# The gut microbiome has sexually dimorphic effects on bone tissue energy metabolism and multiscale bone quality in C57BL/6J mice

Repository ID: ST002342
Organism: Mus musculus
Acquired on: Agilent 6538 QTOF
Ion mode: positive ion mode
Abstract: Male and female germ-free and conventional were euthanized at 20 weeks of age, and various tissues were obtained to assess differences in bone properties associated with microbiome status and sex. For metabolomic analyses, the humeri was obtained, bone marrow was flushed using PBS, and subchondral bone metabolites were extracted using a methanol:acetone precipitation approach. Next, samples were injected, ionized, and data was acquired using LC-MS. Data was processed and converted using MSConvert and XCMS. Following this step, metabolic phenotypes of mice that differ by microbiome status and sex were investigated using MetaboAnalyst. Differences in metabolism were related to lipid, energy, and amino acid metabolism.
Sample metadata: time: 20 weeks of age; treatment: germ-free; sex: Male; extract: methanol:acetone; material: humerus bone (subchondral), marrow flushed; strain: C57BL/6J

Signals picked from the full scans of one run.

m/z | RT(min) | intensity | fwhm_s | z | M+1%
632.869 | 4.19 | 5.1e3 | 8 | - | -
332.179 | 4.19 | 4.3e3 | 16 | - | -
130.155 | 4.19 | 4.2e3 | 26 | - | -
713.326 | 4.21 | 4.9e3 | 7 | - | -
232.891 | 4.23 | 5.8e3 | 20 | - | -
248.866 | 4.23 | 5.7e3 | 19 | - | -
630.378 | 4.23 | 4.6e3 | 8 | - | -
216.918 | 4.23 | 4.3e3 | 5 | - | -
134.028 | 4.23 | 3.7e3 | 10 | - | -
708.458 | 4.25 | 6.7e3 | 11 | 2 | 82
266.193 | 4.25 | 4.9e3 | 8 | - | -
267.073 | 4.25 | 3.5e3 | 10 | - | -
226.948 | 4.28 | 7.0e3 | 22 | - | -
327.877 | 4.32 | 4.1e3 | 20 | - | -
370.175 | 4.37 | 6.8e3 | 8 | - | -
416.910 | 4.37 | 5.3e3 | 14 | - | -
208.147 | 4.37 | 5.2e3 | 15 | - | -
364.901 | 4.37 | 4.3e3 | 12 | - | -
111.088 | 4.39 | 6.0e3 | 46 | - | -
362.685 | 4.39 | 5.7e3 | 5 | - | -
253.945 | 4.39 | 4.6e3 | 18 | - | -
660.881 | 4.41 | 4.4e3 | 8 | - | -
269.917 | 4.44 | 5.4e3 | 18 | - | -
168.151 | 4.44 | 4.4e3 | 15 | - | -
176.141 | 4.44 | 4.1e3 | 8 | - | -
757.353 | 4.46 | 4.0e3 | 5 | - | -
660.380 | 4.48 | 6.8e3 | 7 | - | -
353.877 | 4.48 | 5.1e3 | 10 | - | -
462.855 | 4.48 | 3.9e3 | 5 | - | -
489.852 | 4.48 | 3.6e3 | 7 | - | -
541.866 | 4.48 | 3.3e3 | 11 | - | -
169.168 | 4.50 | 7.4e3 | 31 | - | -
190.908 | 4.50 | 6.5e3 | 10 | - | -
128.140 | 4.50 | 4.6e3 | 16 | - | -
102.197 | 4.50 | 3.3e3 | 7 | - | -
104.300 | 4.55 | 8.3e3 | 16 | - | -
343.983 | 4.55 | 8.0e3 | 5 | - | -
724.441 | 4.57 | 5.8e3 | 7 | 2 | 83
339.003 | 4.57 | 5.1e3 | 11 | - | -
146.056 | 4.59 | 7.8e3 | 14 | - | -
